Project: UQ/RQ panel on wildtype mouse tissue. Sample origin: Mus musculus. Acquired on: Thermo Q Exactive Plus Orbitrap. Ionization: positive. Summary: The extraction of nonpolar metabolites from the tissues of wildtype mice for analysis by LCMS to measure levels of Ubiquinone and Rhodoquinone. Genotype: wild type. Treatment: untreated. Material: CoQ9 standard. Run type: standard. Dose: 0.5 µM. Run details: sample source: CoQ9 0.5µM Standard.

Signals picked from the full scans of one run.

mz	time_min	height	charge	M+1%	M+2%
903.669	5.17	3.0e4	1	58	-
788.602	5.17	3.0e4	-	-	-
971.743	5.17	2.2e4	-	-	-
890.648	5.19	2.5e4	-	-	-
901.689	5.19	2.2e4	-	-	-
635.451	5.19	2.1e4	-	-	-
699.391	5.19	2.1e4	-	-	-
844.727	5.19	1.6e4	-	-	-
810.547	5.20	2.1e4	-	-	-
900.782	5.20	2.1e4	-	-	-
861.614	5.20	2.0e4	-	-	-
825.597	5.20	1.8e4	-	-	-
838.617	5.20	1.6e4	-	-	-
752.521	5.21	3.2e4	-	-	-
863.634	5.21	3.0e4	-	-	-
666.460	5.21	2.8e4	-	-	-
693.466	5.21	2.3e4	-	-	-
656.503	5.21	2.0e4	-	-	-
821.611	5.21	1.9e4	-	-	-
688.538	5.22	1.7e4	-	-	-
758.576	5.22	1.6e4	-	-	-
864.634	5.24	1.9e4	-	-	-
930.685	5.25	2.4e4	-	-	-
774.589	5.25	1.9e4	-	-	-
950.674	5.26	2.7e4	-	-	-
645.459	5.26	2.4e4	-	-	-
802.596	5.26	2.0e4	-	-	-
743.563	5.26	1.7e4	-	-	-
946.702	5.26	1.6e4	-	-	-
672.535	5.27	2.7e4	-	-	-
644.615	5.30	2.1e4	-	-	-
631.481	5.30	1.6e4	-	-	-
661.446	5.32	1.7e4	-	-	-
633.641	5.33	3.1e4	1	35	-
731.549	5.33	2.1e4	-	-	-
799.573	5.34	3.7e4	-	-	-
855.645	5.34	3.6e4	-	-	-
916.678	5.34	3.5e4	-	-	-
928.716	5.34	3.4e4	-	-	-
649.447	5.34	3.4e4	-	-	-
752.508	5.34	3.3e4	-	-	-
789.604	5.34	2.6e4	-	-	-
853.613	5.34	2.5e4	-	-	-
759.566	5.34	2.4e4	-	-	-
601.610	5.34	2.4e4	-	-	-
786.593	5.34	2.4e4	-	-	-
611.351	5.34	2.3e4	-	-	-
851.603	5.34	2.2e4	-	-	-
716.547	5.34	2.2e4	-	-	-
714.439	5.34	2.0e4	-	-	-
651.448	5.34	2.0e4	-	-	-
803.602	5.34	2.0e4	-	-	-
829.606	5.34	1.9e4	-	-	-
791.554	5.34	1.9e4	-	-	-
972.739	5.34	1.8e4	-	-	-
735.520	5.34	1.8e4	-	-	-
873.755	5.34	1.7e4	-	-	-
850.736	5.34	1.7e4	-	-	-
962.732	5.34	1.7e4	-	-	-
653.470	5.34	1.6e4	-	-	-
622.433	5.34	1.6e4	-	-	-
686.542	5.34	1.6e4	-	-	-
947.678	5.35	3.5e4	-	-	-
837.593	5.35	3.5e4	-	-	-
835.583	5.35	3.5e4	1	60	-
644.494	5.35	3.4e4	-	-	-
944.721	5.35	3.4e4	-	-	-
843.718	5.35	3.3e4	1	50	-
648.471	5.35	2.9e4	-	-	-
950.680	5.35	2.8e4	-	-	-
967.692	5.35	2.7e4	1	66	-
969.722	5.35	2.5e4	-	-	-
946.725	5.35	2.4e4	-	-	-
880.753	5.35	2.4e4	-	-	-
809.566	5.35	2.2e4	-	-	-
904.672	5.35	2.2e4	-	-	-
635.465	5.35	2.0e4	-	-	-
827.603	5.35	1.9e4	-	-	-
614.481	5.35	1.8e4	-	-	-
816.655	5.35	1.6e4	-	-	-
860.719	5.35	1.6e4	-	-	-
942.710	5.36	3.0e4	-	-	-
797.567	5.36	2.3e4	-	-	-
691.162	5.36	2.2e4	1	32	-
803.593	5.36	2.0e4	-	-	-
690.186	5.37	2.9e4	-	-	-
635.455	5.38	2.0e4	-	-	-
684.441	5.38	1.7e4	-	-	-
747.536	5.38	1.6e4	-	-	-
770.617	5.39	2.1e4	-	-	-
847.632	5.39	1.7e4	-	-	-
793.604	5.40	3.4e4	1	66	-
810.571	5.40	1.8e4	-	-	-
748.548	5.40	1.8e4	-	-	-
796.654	5.40	1.8e4	-	-	-
964.720	5.40	1.6e4	-	-	-
773.445	5.41	2.5e4	-	-	-
757.595	5.41	2.3e4	-	-	-
984.278	5.41	2.1e4	-	-	-
601.447	5.43	3.2e4	1	35	-
728.462	5.43	1.7e4	-	-	-
842.693	5.44	3.7e4	-	-	-
645.455	5.44	3.5e4	1	49	-
888.784	5.44	3.4e4	-	-	-
890.647	5.44	2.9e4	-	-	-
774.581	5.44	2.7e4	-	-	-
699.394	5.44	2.7e4	-	-	-
604.607	5.44	2.5e4	-	-	-
614.802	5.44	2.5e4	-	-	-
859.676	5.44	2.4e4	-	-	-
672.518	5.44	2.4e4	-	-	-
732.552	5.44	2.4e4	-	-	-
810.550	5.44	2.2e4	-	-	-
900.681	5.44	2.1e4	-	-	-
653.474	5.44	2.0e4	1	48	-
845.612	5.44	1.9e4	-	-	-
643.444	5.44	1.9e4	-	-	-
784.592	5.44	1.8e4	-	-	-
831.621	5.44	1.7e4	-	-	-
746.558	5.44	1.7e4	-	-	-
801.599	5.45	3.8e4	1	50	-
947.700	5.45	3.3e4	-	-	-
814.648	5.45	3.0e4	-	-	-
797.557	5.45	3.0e4	-	-	-
605.407	5.45	2.9e4	-	-	-
856.650	5.45	2.8e4	-	-	-
788.613	5.45	2.8e4	-	-	-
942.727	5.45	2.7e4	-	-	-
952.707	5.45	2.7e4	-	-	-
827.602	5.45	2.6e4	-	-	-
825.578	5.45	2.6e4	1	52	-
618.613	5.45	2.5e4	-	-	-
838.621	5.45	2.4e4	-	-	-
611.606	5.45	2.4e4	-	-	-
959.712	5.45	2.3e4	-	-	-
957.702	5.45	2.2e4	-	-	-
730.563	5.45	2.2e4	-	-	-
661.445	5.45	2.1e4	-	-	-
847.619	5.45	2.0e4	-	-	-
877.624	5.45	1.8e4	-	-	-
783.570	5.46	2.1e4	-	-	-
983.279	5.47	3.5e4	-	-	-
666.683	5.47	3.5e4	-	-	-
825.591	5.47	2.3e4	1	58	-
762.561	5.48	1.8e4	-	-	-
776.578	5.48	1.7e4	-	-	-
879.647	5.49	3.6e4	-	-	-
639.408	5.49	1.9e4	-	-	-
977.721	5.49	1.6e4	-	-	-
619.434	5.50	3.5e4	-	-	-
632.549	5.50	3.1e4	-	-	-
879.745	5.50	2.9e4	-	-	-
901.672	5.50	2.5e4	-	-	-
955.721	5.50	2.3e4	1	70	-
614.491	5.50	2.3e4	-	-	-
851.578	5.50	2.1e4	-	-	-
961.725	5.50	1.9e4	-	-	-
781.583	5.50	1.8e4	-	-	-
960.719	5.50	1.8e4	-	-	-
947.676	5.51	3.3e4	-	-	-
659.515	5.51	2.6e4	-	-	-
835.570	5.51	2.5e4	-	-	-
930.686	5.51	2.5e4	-	-	-
965.698	5.51	2.2e4	-	-	-
815.653	5.51	2.2e4	-	-	-
675.497	5.51	2.0e4	-	-	-
751.526	5.51	2.0e4	-	-	-
656.498	5.51	2.0e4	-	-	-
802.589	5.51	1.9e4	-	-	-
904.679	5.51	1.9e4	-	-	-
650.444	5.51	1.9e4	-	-	-
829.604	5.51	1.7e4	-	-	-
707.481	5.51	1.7e4	-	-	-
672.536	5.53	2.3e4	-	-	-
945.715	5.54	3.6e4	-	-	-
928.720	5.54	3.0e4	-	-	-
890.672	5.54	2.4e4	-	-	-
900.782	5.54	2.3e4	-	-	-
862.752	5.54	1.6e4	-	-	-
750.535	5.56	1.7e4	-	-	-
944.721	5.60	2.1e4	-	-	-
792.597	5.61	3.0e4	-	-	-
952.711	5.61	2.7e4	-	-	-
605.412	5.61	2.1e4	-	-	-
747.546	5.61	2.0e4	-	-	-
666.463	5.61	2.0e4	-	-	-
791.557	5.61	1.9e4	-	-	-
946.727	5.61	1.8e4	-	-	-
773.447	5.61	1.7e4	-	-	-
847.621	5.61	1.7e4	-	-	-
812.663	5.62	3.5e4	-	-	-
817.602	5.62	3.4e4	1	61	-
796.651	5.62	3.3e4	-	-	-
879.621	5.62	3.2e4	-	-	-
926.717	5.62	3.2e4	-	-	-
949.676	5.62	2.9e4	-	-	-
835.583	5.62	2.8e4	-	-	-
942.714	5.62	2.7e4	-	-	-
834.578	5.62	2.6e4	-	-	-
864.637	5.62	2.4e4	-	-	-
639.417	5.62	2.1e4	-	-	-
930.667	5.62	2.0e4	-	-	-
825.579	5.62	1.9e4	-	-	-
773.427	5.62	1.9e4	-	-	-
699.392	5.62	1.7e4	-	-	-
968.714	5.62	1.6e4	-	-	-
793.593	5.63	2.8e4	-	-	-
797.624	5.63	2.7e4	-	-	-
732.553	5.63	2.3e4	-	-	-
880.750	5.63	1.9e4	-	-	-
962.713	5.63	1.8e4	-	-	-
861.612	5.63	1.8e4	-	-	-
970.727	5.63	1.8e4	-	-	-
714.448	5.63	1.7e4	-	-	-
644.503	5.64	2.7e4	-	-	-
749.547	5.64	1.7e4	-	-	-
716.553	5.67	2.0e4	-	-	-
948.688	5.67	1.8e4	-	-	-
838.618	5.67	1.6e4	-	-	-
688.530	5.68	2.3e4	-	-	-
759.567	5.68	2.0e4	-	-	-
878.751	5.68	1.7e4	-	-	-
888.783	5.69	3.7e4	-	-	-
783.584	5.69	3.0e4	-	-	-
930.680	5.69	2.5e4	-	-	-
788.610	5.69	2.4e4	-	-	-
840.676	5.69	2.4e4	-	-	-
604.608	5.69	2.2e4	-	-	-
661.443	5.69	2.1e4	-	-	-
815.653	5.69	2.1e4	1	68	-
659.518	5.69	2.0e4	-	-	-
853.737	5.69	1.9e4	-	-	-
817.593	5.69	1.8e4	-	-	-
823.600	5.69	1.7e4	-	-	-
800.577	5.69	1.6e4	-	-	-
686.544	5.71	1.7e4	-	-	-
737.547	5.72	2.5e4	-	-	-
825.578	5.73	2.0e4	-	-	-
731.553	5.73	1.8e4	-	-	-
645.448	5.74	3.0e4	-	-	-
877.738	5.74	2.4e4	-	-	-
827.606	5.74	2.3e4	-	-	-
814.646	5.74	2.2e4	-	-	-
901.660	5.74	2.2e4	-	-	-
659.531	5.74	2.2e4	-	-	-
853.722	5.74	2.2e4	-	-	-
873.758	5.74	2.1e4	-	-	-
930.661	5.74	2.0e4	-	-	-
611.609	5.74	2.0e4	-	-	-
821.608	5.74	1.8e4	-	-	-
693.468	5.74	1.7e4	1	50	-
667.444	5.74	1.6e4	-	-	-
926.700	5.75	3.5e4	-	-	-
950.678	5.75	2.6e4	-	-	-
759.575	5.75	2.6e4	-	-	-
928.706	5.75	2.4e4	-	-	-
656.507	5.75	2.0e4	-	-	-
809.572	5.75	2.0e4	-	-	-
770.608	5.75	1.8e4	-	-	-
665.580	5.75	1.7e4	-	-	-
614.482	5.76	2.1e4	-	-	-
784.596	5.76	1.8e4	-	-	-
855.631	5.77	2.3e4	1	76	-
728.464	5.77	1.7e4	-	-	-
661.450	5.77	1.6e4	-	-	-
903.668	5.78	3.2e4	-	-	-
945.721	5.78	3.0e4	-	-	-
658.512	5.78	3.0e4	-	-	-
928.721	5.78	2.6e4	-	-	-
797.564	5.78	2.2e4	-	-	-
699.407	5.78	1.8e4	-	-	-
796.639	5.78	1.6e4	-	-	-
787.582	5.79	2.7e4	-	-	-
827.591	5.79	1.9e4	-	-	-
963.722	5.81	2.1e4	-	-	-
614.493	5.81	1.9e4	-	-	-
847.635	5.81	1.8e4	-	-	-
945.734	5.82	2.7e4	-	-	-
965.710	5.82	2.1e4	-	-	-
730.560	5.82	2.0e4	-	-	-
688.535	5.82	1.9e4	-	-	-
771.610	5.82	1.7e4	-	-	-
853.616	5.82	1.7e4	-	-	-
815.647	5.84	1.7e4	-	-	-
901.672	5.85	2.2e4	-	-	-
810.571	5.86	1.9e4	-	-	-
716.560	5.87	1.8e4	-	-	-
795.598	5.88	1.6e4	-	-	-
801.603	5.89	3.3e4	-	-	-
605.418	5.89	2.2e4	-	-	-
809.572	5.89	2.0e4	-	-	-
614.480	5.89	1.7e4	-	-	-
837.593	5.90	2.8e4	-	-	-
737.539	5.90	2.6e4	-	-	-
963.728	5.90	2.3e4	-	-	-
851.607	5.90	1.8e4	-	-	-
621.629	5.91	1.8e4	-	-	-
825.590	5.93	2.5e4	-	-	-
723.505	5.93	2.0e4	-	-	-
823.582	5.93	1.9e4	-	-	-
751.517	5.93	1.7e4	-	-	-
758.589	5.93	1.6e4	-	-	-
926.715	5.94	3.5e4	-	-	-
801.604	5.94	3.4e4	-	-	-
771.628	5.94	3.1e4	-	-	-
902.722	5.94	2.8e4	-	-	-
769.601	5.94	2.7e4	-	-	-
688.534	5.94	2.2e4	-	-	-
604.619	5.94	2.1e4	-	-	-
755.567	5.94	2.0e4	-	-	-
759.580	5.94	2.0e4	-	-	-
900.689	5.94	1.7e4	-	-	-
799.582	5.95	3.7e4	1	49	-
631.471	5.95	3.0e4	-	-	-
843.722	5.95	3.0e4	-	-	-
901.701	5.95	2.9e4	-	-	-
969.723	5.95	2.5e4	1	96	-
837.608	5.95	2.3e4	-	-	-
650.447	5.95	1.6e4	-	-	-
832.644	5.95	1.5e4	-	-	-
791.553	5.98	2.1e4	-	-	-
630.481	5.98	1.9e4	-	-	-
767.530	5.98	1.8e4	-	-	-
653.470	5.98	1.8e4	-	-	-
873.770	5.98	1.6e4	-	-	-
714.581	5.99	1.6e4	-	-	-
746.561	6.00	1.7e4	-	-	-
809.566	6.01	2.5e4	-	-	-
604.616	6.01	2.5e4	-	-	-
699.394	6.01	2.4e4	-	-	-
772.650	6.01	2.4e4	-	-	-
859.682	6.01	2.3e4	-	-	-
861.611	6.01	2.3e4	-	-	-
770.621	6.01	2.2e4	-	-	-
812.617	6.01	1.9e4	-	-	-
653.478	6.01	1.9e4	-	-	-
847.622	6.01	1.8e4	-	-	-
773.447	6.01	1.7e4	-	-	-
684.437	6.01	1.7e4	-	-	-
899.712	6.02	3.6e4	-	-	-
644.495	6.02	3.0e4	-	-	-
837.596	6.02	2.9e4	1	61	-
877.627	6.02	2.1e4	-	-	-
853.723	6.02	1.9e4	-	-	-
890.652	6.03	3.4e4	-	-	-
619.438	6.03	3.3e4	-	-	-
952.714	6.03	3.2e4	-	-	-
928.719	6.03	3.1e4	-	-	-
814.637	6.03	3.0e4	1	64	-
793.578	6.03	2.9e4	1	32	-
642.369	6.03	2.9e4	-	-	-
946.726	6.03	2.7e4	-	-	-
674.498	6.03	2.3e4	-	-	-
829.613	6.03	2.2e4	-	-	-
959.710	6.03	2.2e4	1	66	-
682.800	6.03	2.0e4	-	-	-
611.356	6.03	2.0e4	-	-	-
845.611	6.03	1.9e4	-	-	-
759.568	6.03	1.9e4	-	-	-
817.593	6.03	1.9e4	1	45	-
828.621	6.03	1.8e4	-	-	-
608.575	6.03	1.7e4	1	53	-
968.694	6.03	1.6e4	-	-	-
977.728	6.03	1.6e4	-	-	-
649.446	6.04	3.5e4	-	-	-
604.608	6.04	3.2e4	1	44	16
677.481	6.04	3.2e4	-	-	-
954.736	6.04	2.7e4	-	-	-
835.580	6.04	2.6e4	-	-	-
760.577	6.04	2.4e4	-	-	-
856.647	6.04	2.4e4	-	-	-
605.413	6.04	2.2e4	-	-	-
853.611	6.04	2.1e4	1	79	-
757.467	6.04	2.0e4	-	-	-
707.479	6.04	2.0e4	-	-	-
730.562	6.04	2.0e4	-	-	-
603.447	6.04	2.0e4	-	-	-
721.497	6.04	2.0e4	-	-	-
878.747	6.04	1.9e4	-	-	-
833.598	6.04	1.8e4	-	-	-
838.623	6.04	1.8e4	-	-	-
691.492	6.04	1.7e4	-	-	-
844.719	6.04	1.7e4	-	-	-
807.584	6.04	1.7e4	-	-	-
741.568	6.04	1.6e4	-	-	-
947.685	6.05	3.3e4	1	65	-
879.742	6.05	2.9e4	1	57	-
764.208	6.05	2.5e4	-	-	-
744.580	6.05	1.8e4	-	-	-
875.663	6.05	1.6e4	-	-	-
635.456	6.06	2.5e4	-	-	-
825.578	6.06	2.4e4	-	-	-
904.652	6.06	1.8e4	-	-	-
767.539	6.06	1.6e4	-	-	-
903.640	6.10	2.9e4	-	-	-
847.632	6.10	2.1e4	-	-	-
667.611	6.10	1.6e4	-	-	-
796.545	6.10	1.6e4	-	-	-
745.543	6.10	1.6e4	-	-	-
635.463	6.11	1.7e4	-	-	-
